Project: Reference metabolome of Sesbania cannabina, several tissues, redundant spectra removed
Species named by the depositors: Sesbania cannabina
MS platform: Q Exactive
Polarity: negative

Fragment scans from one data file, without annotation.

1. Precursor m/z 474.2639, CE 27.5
• (78.9578,100%)
• (96.9684,9%)
• (152.9949,17%)
• (171.0056,18%)
• (474.2626,52%)

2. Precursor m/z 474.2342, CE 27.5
• (59.0126,78%)
• (71.0126,48%)
• (89.0232,27%)
• (101.0233,32%)
• (111.0441,19%)
• (113.0234,22%)
• (115.0753,33%)
• (151.0028,26%)
• (271.0612,57%)
• (474.2347,100%)

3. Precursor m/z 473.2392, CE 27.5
• (59.0125,100%)
• (71.0126,11%)
• (73.0281,4%)
• (85.0283,5%)
• (101.0232,8%)
• (113.0232,5%)
• (473.2406,20%)

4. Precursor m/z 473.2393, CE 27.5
• (59.0125,100%)

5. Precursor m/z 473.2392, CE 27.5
• (59.0125,100%)
• (116.9274,7%)

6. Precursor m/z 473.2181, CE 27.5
• (59.0125,100%)

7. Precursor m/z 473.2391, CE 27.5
• (59.0125,100%)
• (71.0126,4%)
• (96.9591,4%)

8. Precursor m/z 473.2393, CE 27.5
• (59.0125,100%)

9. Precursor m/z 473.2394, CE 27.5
• (59.0125,100%)
• (71.0126,8%)
• (85.0283,7%)
• (113.0233,7%)
• (249.0619,5%)
• (267.0721,15%)
• (473.2433,7%)

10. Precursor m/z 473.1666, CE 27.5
• (59.0125,100%)
• (71.0126,49%)
• (75.0075,21%)
• (85.0282,30%)
• (113.0233,36%)
• (249.0610,30%)
• (267.0720,71%)
• (284.0318,20%)
• (429.1764,32%)
• (473.1670,31%)

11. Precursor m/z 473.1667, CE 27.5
• (59.0126,100%)
• (71.0126,24%)
• (73.0283,16%)
• (85.0282,10%)
• (89.0230,11%)
• (101.0232,12%)
• (113.0231,10%)
• (138.0185,34%)
• (175.0393,17%)
• (429.1771,39%)

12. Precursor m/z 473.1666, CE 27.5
• (59.0125,94%)
• (71.0125,40%)
• (75.0075,21%)
• (85.0283,28%)
• (113.0233,40%)
• (179.1069,15%)
• (249.0613,32%)
• (267.0720,100%)
• (429.1761,30%)
• (473.1664,38%)

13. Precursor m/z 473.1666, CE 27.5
• (59.0125,98%)
• (71.0125,42%)
• (75.0075,27%)
• (85.0282,34%)
• (113.0233,42%)
• (179.1070,19%)
• (249.0613,34%)
• (267.0721,100%)
• (429.1758,28%)
• (473.1711,28%)

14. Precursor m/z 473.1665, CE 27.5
• (59.0125,100%)
• (71.0126,17%)
• (75.0075,8%)
• (85.0283,13%)
• (113.0233,19%)
• (179.1068,6%)
• (249.0612,13%)
• (267.0721,39%)
• (429.1763,11%)
• (473.1681,18%)

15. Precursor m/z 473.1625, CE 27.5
• (70.0286,6%)
• (95.0240,6%)
• (113.0346,28%)
• (114.0186,22%)
• (131.0452,100%)

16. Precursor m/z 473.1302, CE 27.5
• (59.0125,24%)
• (71.0125,31%)
• (85.0283,30%)
• (113.0233,34%)
• (149.0235,71%)
• (164.0470,48%)
• (223.0607,37%)
• (249.0614,35%)
• (267.0722,100%)
• (473.1297,49%)

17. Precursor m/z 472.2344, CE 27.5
• (57.0331,3%)
• (59.0126,14%)
• (68.9969,17%)
• (71.0126,5%)
• (89.0231,4%)
• (96.9920,8%)
• (99.0076,3%)
• (109.0159,11%)
• (412.2131,13%)
• (472.2337,100%)

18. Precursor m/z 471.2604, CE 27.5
• (59.0126,100%)
• (68.9969,34%)
• (71.0126,52%)
• (89.0232,48%)
• (101.0234,32%)
• (119.0339,21%)
• (273.1860,29%)
• (291.1967,38%)
• (412.2130,26%)
• (471.2614,36%)

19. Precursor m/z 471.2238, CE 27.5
• (59.0125,100%)
• (71.0126,4%)
• (101.0232,4%)

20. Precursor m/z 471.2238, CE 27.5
• (59.0126,100%)
• (71.0126,5%)
• (207.1384,5%)
• (249.1498,5%)

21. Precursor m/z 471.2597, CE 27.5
• (59.0125,63%)
• (71.0125,33%)
• (85.0283,8%)
• (89.0232,23%)
• (101.0233,18%)
• (113.0234,9%)
• (119.0340,8%)
• (197.1176,9%)
• (291.1966,7%)
• (471.2599,100%)

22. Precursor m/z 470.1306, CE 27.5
• (59.0126,60%)
• (71.0125,49%)
• (72.9919,32%)
• (85.0282,38%)
• (113.0234,48%)
• (202.0506,33%)
• (220.0611,100%)
• (249.0617,44%)
• (267.0722,100%)
• (470.1294,72%)

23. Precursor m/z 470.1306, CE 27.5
• (59.0126,60%)
• (71.0125,49%)
• (72.9919,32%)
• (85.0282,38%)
• (113.0234,48%)
• (202.0506,33%)
• (220.0611,100%)
• (249.0617,44%)
• (267.0722,100%)
• (470.1294,72%)

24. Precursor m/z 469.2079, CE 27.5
• (59.0125,100%)
• (71.0126,35%)
• (73.0282,19%)
• (85.0282,16%)
• (89.0232,11%)
• (101.0232,25%)
• (111.0440,12%)
• (113.0233,11%)
• (203.1438,11%)
• (469.2077,92%)

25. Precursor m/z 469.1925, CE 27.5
• (59.0125,51%)
• (71.0126,39%)
• (73.0282,36%)
• (101.0232,39%)
• (103.0390,19%)
• (131.0340,19%)
• (143.0341,19%)
• (163.0605,27%)
• (205.0711,28%)
• (469.1929,100%)

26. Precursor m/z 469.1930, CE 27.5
• (59.0126,56%)
• (71.0125,38%)
• (73.0283,33%)
• (89.0233,19%)
• (101.0233,39%)
• (131.0340,21%)
• (143.0344,19%)
• (163.0605,32%)
• (205.0710,32%)
• (469.1927,100%)

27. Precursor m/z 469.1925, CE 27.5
• (59.0125,71%)
• (71.0125,36%)
• (73.0282,40%)
• (89.0233,20%)
• (101.0233,41%)
• (131.0339,23%)
• (143.0341,31%)
• (163.0603,31%)
• (205.0714,34%)
• (469.1929,100%)

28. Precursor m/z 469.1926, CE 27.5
• (59.0125,42%)
• (71.0125,30%)
• (73.0282,29%)
• (87.0075,14%)
• (101.0232,26%)
• (131.0340,15%)
• (143.0341,18%)
• (163.0604,26%)
• (205.0711,26%)
• (469.1926,100%)

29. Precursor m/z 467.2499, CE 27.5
• (59.0125,100%)
• (71.0126,25%)
• (85.0283,10%)
• (89.0232,16%)
• (101.0232,22%)
• (113.0233,10%)
• (119.0339,11%)
• (161.0447,13%)
• (407.2285,56%)
• (408.2319,7%)

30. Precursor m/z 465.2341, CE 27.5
• (59.0125,100%)
• (71.0126,31%)
• (73.0282,20%)
• (85.0283,16%)
• (99.0076,9%)
• (101.0232,27%)
• (113.0233,14%)
• (291.1815,33%)
• (423.2236,47%)
• (465.2339,39%)

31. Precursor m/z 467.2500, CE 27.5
• (59.0126,94%)
• (71.0126,49%)
• (85.0283,94%)
• (89.0233,30%)
• (101.0232,21%)
• (113.0232,19%)
• (191.0191,26%)
• (209.0295,24%)
• (245.1758,100%)
• (407.2284,84%)

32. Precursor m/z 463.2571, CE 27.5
• (59.0125,76%)
• (71.0126,20%)
• (144.0446,22%)
• (209.1179,34%)
• (221.1909,15%)
• (227.1284,12%)
• (283.1922,11%)
• (301.0627,15%)
• (301.2020,17%)
• (463.2568,100%)

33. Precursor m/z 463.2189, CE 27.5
• (59.0125,100%)
• (71.0126,46%)
• (73.0283,11%)
• (85.0282,21%)
• (89.0232,19%)
• (101.0232,28%)
• (113.0232,18%)
• (161.0446,20%)
• (241.1445,32%)
• (403.1971,46%)

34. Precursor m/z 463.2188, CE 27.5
• (59.0125,100%)
• (71.0125,40%)
• (73.0282,14%)
• (89.0234,16%)
• (101.0233,30%)
• (113.0234,15%)
• (161.0445,23%)
• (205.1231,14%)
• (241.1442,26%)
• (403.1972,53%)

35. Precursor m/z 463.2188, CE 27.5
• (59.0125,100%)
• (71.0125,42%)
• (73.0282,22%)
• (85.0283,20%)
• (99.0076,11%)
• (101.0233,27%)
• (113.0234,18%)
• (289.1659,18%)
• (421.2078,34%)
• (463.2188,28%)

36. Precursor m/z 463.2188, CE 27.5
• (59.0126,6%)
• (165.1277,7%)
• (183.1383,100%)
• (184.1417,6%)
• (227.1285,9%)
• (253.0929,5%)
• (463.2185,41%)

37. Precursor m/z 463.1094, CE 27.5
• (59.0125,100%)
• (71.0126,42%)
• (75.0075,50%)
• (85.0284,18%)
• (89.0232,31%)
• (101.0231,20%)
• (113.0233,30%)
• (249.0617,14%)
• (267.0721,22%)
• (301.0334,13%)

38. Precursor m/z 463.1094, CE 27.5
• (59.0125,100%)
• (71.0126,42%)
• (75.0075,50%)
• (85.0284,18%)
• (89.0232,31%)
• (101.0231,20%)
• (113.0233,30%)
• (249.0617,14%)
• (267.0721,22%)
• (301.0334,13%)

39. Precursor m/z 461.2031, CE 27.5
• (57.0332,28%)
• (59.0125,97%)
• (71.0126,25%)
• (89.0231,25%)
• (101.0232,18%)
• (113.0233,15%)
• (123.0804,25%)
• (195.1385,60%)
• (221.1180,25%)
• (239.1286,100%)

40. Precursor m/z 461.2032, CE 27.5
• (59.0125,100%)
• (71.0126,13%)
• (89.0232,17%)
• (101.0232,8%)
• (113.0235,6%)
• (119.0339,8%)
• (179.0552,5%)
• (401.1811,4%)

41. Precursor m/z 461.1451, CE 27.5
• (59.0125,33%)
• (71.0125,16%)
• (73.0282,14%)
• (101.0232,10%)
• (109.0283,35%)
• (148.0156,13%)
• (239.0709,100%)
• (240.0741,9%)
• (257.0817,9%)
• (461.1451,39%)

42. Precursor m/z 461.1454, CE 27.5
• (59.0125,36%)
• (109.0284,79%)
• (137.0235,27%)
• (147.0443,18%)
• (148.0157,27%)
• (165.0185,75%)
• (211.0760,21%)
• (239.0710,24%)
• (257.0818,100%)
• (461.1465,29%)

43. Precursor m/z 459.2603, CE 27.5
• (59.0125,96%)
• (71.0125,12%)
• (89.0232,9%)
• (101.0233,11%)
• (113.0234,7%)
• (195.1387,10%)
• (205.1227,10%)
• (223.1336,100%)
• (224.1370,9%)
• (253.0928,16%)

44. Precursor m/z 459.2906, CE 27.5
• (107.0491,33%)
• (163.1120,100%)
• (164.1155,6%)
• (283.1703,30%)
• (295.1701,15%)
• (459.2906,69%)

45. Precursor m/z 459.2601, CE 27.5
• (59.0125,100%)
• (71.0125,5%)
• (101.0232,4%)

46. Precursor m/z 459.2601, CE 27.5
• (59.0125,100%)
• (71.0126,7%)
• (113.0233,6%)

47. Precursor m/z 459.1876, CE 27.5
• (59.0125,100%)
• (71.0126,5%)

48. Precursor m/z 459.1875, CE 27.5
• (57.0333,59%)
• (59.0126,58%)
• (71.0125,12%)
• (119.0493,16%)
• (123.0806,92%)
• (135.0807,13%)
• (193.1221,13%)
• (219.1022,84%)
• (237.1129,100%)
• (300.0288,16%)

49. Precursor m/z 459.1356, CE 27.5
• (73.0282,44%)
• (99.0073,7%)
• (117.0183,100%)
• (118.0496,11%)

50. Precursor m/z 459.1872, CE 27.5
• (59.0126,17%)
• (71.0126,16%)
• (75.0075,11%)
• (85.0283,20%)
• (113.0233,22%)
• (165.1278,19%)
• (183.1384,100%)
• (227.1284,12%)
• (415.1974,49%)
• (459.1875,36%)

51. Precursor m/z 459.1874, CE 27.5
• (59.0125,100%)
• (71.0126,8%)
• (101.0232,4%)
• (174.0162,8%)
• (205.0503,6%)
• (233.0451,7%)
• (339.0877,5%)

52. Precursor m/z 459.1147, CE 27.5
• (59.0125,39%)
• (71.0126,45%)
• (75.0075,25%)
• (85.0282,41%)
• (87.0075,16%)
• (113.0233,46%)
• (209.0450,35%)
• (249.0614,65%)
• (267.0721,100%)
• (459.1154,25%)

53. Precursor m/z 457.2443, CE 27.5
• (59.0125,100%)
• (71.0125,16%)
• (89.0232,8%)
• (101.0232,10%)
• (113.0232,10%)
• (121.0648,62%)
• (145.0285,8%)
• (148.0521,8%)
• (161.0448,7%)
• (415.1609,7%)

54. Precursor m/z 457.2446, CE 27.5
• (59.0125,100%)
• (71.0126,19%)
• (73.0282,13%)
• (85.0282,6%)
• (89.0232,7%)
• (101.0232,13%)
• (113.0234,10%)

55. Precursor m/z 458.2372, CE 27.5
• (60.0078,77%)
• (337.2175,100%)
• (338.2208,16%)
• (458.2363,9%)

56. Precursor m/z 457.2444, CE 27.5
• (59.0125,100%)
• (71.0126,19%)
• (73.0283,6%)
• (85.0283,6%)
• (89.0232,11%)
• (101.0233,10%)
• (113.0234,11%)
• (119.0339,5%)
• (148.0520,5%)
• (163.0755,4%)

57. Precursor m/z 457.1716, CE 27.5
• (57.0333,26%)
• (59.0125,85%)
• (71.0126,45%)
• (75.0075,28%)
• (85.0282,34%)
• (113.0233,45%)
• (121.0649,100%)
• (249.0613,49%)
• (267.0721,71%)
• (457.1719,63%)

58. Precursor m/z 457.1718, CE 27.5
• (59.0125,82%)
• (71.0126,44%)
• (73.0282,40%)
• (89.0232,41%)
• (99.0076,100%)
• (101.0233,25%)
• (113.0234,18%)
• (149.0446,28%)
• (191.0555,38%)
• (203.0554,12%)

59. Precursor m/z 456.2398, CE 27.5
• (59.0125,20%)
• (68.9969,21%)
• (71.0126,6%)
• (96.9920,12%)
• (99.0078,5%)
• (101.0234,3%)
• (109.0158,12%)
• (250.0719,5%)
• (396.2177,15%)
• (456.2390,100%)

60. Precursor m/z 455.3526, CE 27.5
• (407.3322,1%)
• (455.3530,100%)

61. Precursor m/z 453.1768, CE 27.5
• (59.0125,100%)
• (71.0126,51%)
• (89.0232,59%)
• (101.0232,43%)
• (113.0233,22%)
• (119.0340,29%)
• (147.0443,34%)
• (213.0917,15%)
• (229.1230,54%)
• (409.1865,45%)

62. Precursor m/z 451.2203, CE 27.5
• (59.0125,100%)
• (71.0125,19%)
• (89.0232,11%)
• (101.0233,11%)
• (113.0232,9%)
• (135.0444,17%)
• (151.0029,17%)
• (202.0264,16%)
• (289.0616,13%)
• (349.1861,11%)

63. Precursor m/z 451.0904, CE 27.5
• (117.0336,9%)
• (145.0286,22%)
• (158.0364,16%)
• (202.0267,100%)
• (203.0319,10%)
• (255.0300,9%)
• (271.0244,7%)
• (300.0273,10%)
• (301.0315,7%)
• (407.0987,35%)

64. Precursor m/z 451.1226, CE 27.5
• (108.9009,100%)
• (110.8980,6%)

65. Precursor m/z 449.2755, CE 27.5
• (59.0126,16%)
• (71.0125,8%)
• (85.0283,4%)
• (101.0232,5%)
• (113.0235,3%)
• (124.0758,4%)
• (287.1405,10%)
• (287.2230,24%)
• (431.2641,3%)
• (449.2757,100%)

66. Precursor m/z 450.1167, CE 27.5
• (59.0125,67%)
• (117.0335,33%)
• (119.0492,24%)
• (145.0285,100%)
• (227.0345,31%)
• (255.0296,57%)
• (284.0322,49%)
• (300.0273,30%)
• (369.0899,60%)
• (450.1169,27%)

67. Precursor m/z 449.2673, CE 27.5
• (78.9578,14%)
• (110.9842,10%)
• (167.0106,13%)
• (281.2485,100%)
• (282.2522,9%)
• (449.2673,15%)

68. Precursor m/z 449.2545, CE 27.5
• (133.0285,20%)
• (134.0367,5%)
• (135.0442,33%)
• (161.0235,100%)
• (162.0268,5%)
• (179.0342,12%)
• (287.2229,11%)
• (449.2544,66%)

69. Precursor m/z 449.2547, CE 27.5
• (59.0125,14%)
• (116.9274,7%)
• (133.0285,22%)
• (134.0366,6%)
• (135.0442,31%)
• (152.9953,6%)
• (161.0236,100%)
• (179.0343,10%)
• (287.2229,8%)
• (449.2541,61%)

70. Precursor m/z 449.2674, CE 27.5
• (78.9578,11%)
• (110.9842,8%)
• (167.0107,8%)
• (281.2486,100%)
• (282.2524,10%)
• (449.2673,10%)

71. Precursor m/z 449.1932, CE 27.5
• (59.0120,15%)
• (71.0125,8%)
• (124.0758,37%)
• (162.0553,8%)
• (163.0632,6%)
• (178.0501,8%)
• (287.1402,100%)
• (287.2229,16%)
• (288.1434,9%)
• (329.1506,17%)

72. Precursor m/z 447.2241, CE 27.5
• (59.0125,100%)
• (71.0126,35%)
• (73.0282,11%)
• (85.0282,10%)
• (89.0232,25%)
• (101.0233,25%)
• (113.0234,19%)
• (119.0340,10%)
• (161.0449,10%)
• (387.2025,31%)

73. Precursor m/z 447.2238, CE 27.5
• (59.0125,100%)
• (71.0125,10%)
• (89.0233,7%)
• (101.0232,9%)
• (113.0234,5%)
• (161.0445,5%)
• (211.1338,10%)
• (387.2022,6%)

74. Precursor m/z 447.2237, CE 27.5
• (59.0125,100%)
• (71.0125,11%)
• (85.0283,4%)
• (89.0232,5%)
• (101.0232,6%)
• (113.0233,7%)
• (141.0911,5%)
• (161.0448,5%)
• (243.1599,17%)
• (387.2024,9%)

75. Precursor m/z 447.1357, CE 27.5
• (59.0125,4%)
• (72.9919,5%)
• (75.0075,6%)
• (105.0182,100%)

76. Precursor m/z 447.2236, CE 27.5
• (59.0125,100%)
• (71.0125,19%)
• (73.0282,6%)
• (89.0232,11%)
• (101.0233,12%)
• (113.0233,11%)
• (161.0450,6%)
• (243.1599,5%)
• (387.2026,14%)
• (405.2121,5%)

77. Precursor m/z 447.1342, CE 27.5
• (59.0125,7%)
• (78.9578,46%)
• (96.9683,3%)
• (149.0000,21%)
• (152.9950,4%)
• (179.0108,3%)
• (211.1333,2%)
• (431.1024,3%)
• (447.1342,100%)

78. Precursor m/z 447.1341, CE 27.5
• (78.9578,44%)
• (96.9685,3%)
• (149.0001,19%)
• (179.0105,3%)
• (431.1033,3%)
• (447.1344,100%)

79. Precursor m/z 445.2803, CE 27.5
• (59.0125,100%)
• (311.2236,7%)

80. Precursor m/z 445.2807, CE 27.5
• (59.0125,100%)
• (311.2226,13%)

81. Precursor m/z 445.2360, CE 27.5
• (78.9578,21%)
• (110.9842,13%)
• (167.0107,16%)
• (185.0214,4%)
• (277.2172,100%)
• (278.2203,9%)
• (445.2363,12%)

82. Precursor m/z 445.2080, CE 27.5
• (59.0125,100%)
• (71.0126,17%)
• (89.0232,29%)
• (101.0233,9%)
• (113.0233,8%)
• (119.0339,12%)
• (179.0555,17%)

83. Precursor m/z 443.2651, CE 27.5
• (59.0125,100%)

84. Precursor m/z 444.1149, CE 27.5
• (59.0125,29%)
• (71.0126,13%)
• (85.0283,10%)
• (106.0651,100%)
• (113.0234,11%)
• (150.0552,54%)
• (194.0453,25%)
• (249.0615,17%)
• (400.1250,21%)
• (444.1142,38%)

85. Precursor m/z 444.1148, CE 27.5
• (59.0125,26%)
• (71.0125,13%)
• (85.0283,10%)
• (106.0651,100%)
• (113.0233,10%)
• (150.0551,53%)
• (194.0452,24%)
• (249.0612,17%)
• (400.1247,22%)
• (444.1141,35%)

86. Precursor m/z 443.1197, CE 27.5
• (59.0125,26%)
• (71.0125,31%)
• (75.0075,20%)
• (85.0282,30%)
• (113.0234,29%)
• (134.0364,100%)
• (193.0499,36%)
• (249.0612,27%)
• (267.0717,81%)
• (443.1194,46%)

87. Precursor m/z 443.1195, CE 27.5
• (59.0126,17%)
• (71.0125,20%)
• (75.0075,15%)
• (85.0283,21%)
• (113.0233,28%)
• (134.0364,68%)
• (193.0499,42%)
• (249.0616,35%)
• (267.0717,100%)
• (443.1194,61%)

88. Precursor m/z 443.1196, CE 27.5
• (59.0125,26%)
• (71.0125,32%)
• (75.0075,23%)
• (85.0282,29%)
• (113.0233,35%)
• (134.0363,100%)
• (193.0499,38%)
• (249.0615,42%)
• (267.0717,94%)
• (443.1194,69%)

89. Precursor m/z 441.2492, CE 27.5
• (59.0125,100%)
• (71.0126,5%)
• (72.9918,6%)
• (85.0282,4%)
• (113.0233,5%)
• (193.0351,4%)

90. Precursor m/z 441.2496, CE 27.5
• (59.0125,100%)
• (71.0124,4%)

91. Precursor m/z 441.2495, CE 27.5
• (59.0125,100%)
• (71.0125,8%)
• (73.0282,6%)
• (101.0232,6%)

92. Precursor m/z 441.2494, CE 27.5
• (59.0125,100%)

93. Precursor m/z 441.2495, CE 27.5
• (59.0125,100%)

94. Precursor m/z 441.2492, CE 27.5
• (59.0125,100%)
• (71.0126,8%)
• (73.0281,9%)
• (101.0233,6%)
• (113.0235,4%)

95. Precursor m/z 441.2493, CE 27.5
• (59.0125,100%)
• (71.0126,5%)

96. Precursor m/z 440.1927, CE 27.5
• (59.0126,8%)
• (71.0125,4%)
• (177.0422,11%)
• (208.1339,3%)
• (288.1241,25%)
• (306.1347,65%)
• (307.1382,7%)
• (380.1713,47%)
• (381.1750,5%)
• (440.1924,100%)

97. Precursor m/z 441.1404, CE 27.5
• (57.0333,64%)
• (59.0126,25%)
• (81.0333,21%)
• (101.0233,19%)
• (149.0235,66%)
• (164.0471,100%)
• (179.0706,84%)
• (297.0981,45%)
• (339.1082,65%)
• (379.1399,41%)

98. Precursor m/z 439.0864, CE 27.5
• (78.9578,48%)
• (96.9590,90%)
• (96.9685,100%)

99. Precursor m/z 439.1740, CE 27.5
• (59.0125,100%)
• (71.0126,55%)
• (85.0286,26%)
• (87.0076,29%)
• (96.9588,51%)
• (145.0289,34%)
• (369.0575,22%)
• (423.6723,28%)
• (439.1722,78%)

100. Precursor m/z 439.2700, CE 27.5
• (59.0125,27%)
• (69.9996,10%)
• (71.0125,26%)
• (73.0281,9%)
• (113.0234,14%)
• (277.2172,100%)
• (278.2210,10%)
• (291.2328,21%)
• (319.2294,15%)
• (331.2278,20%)
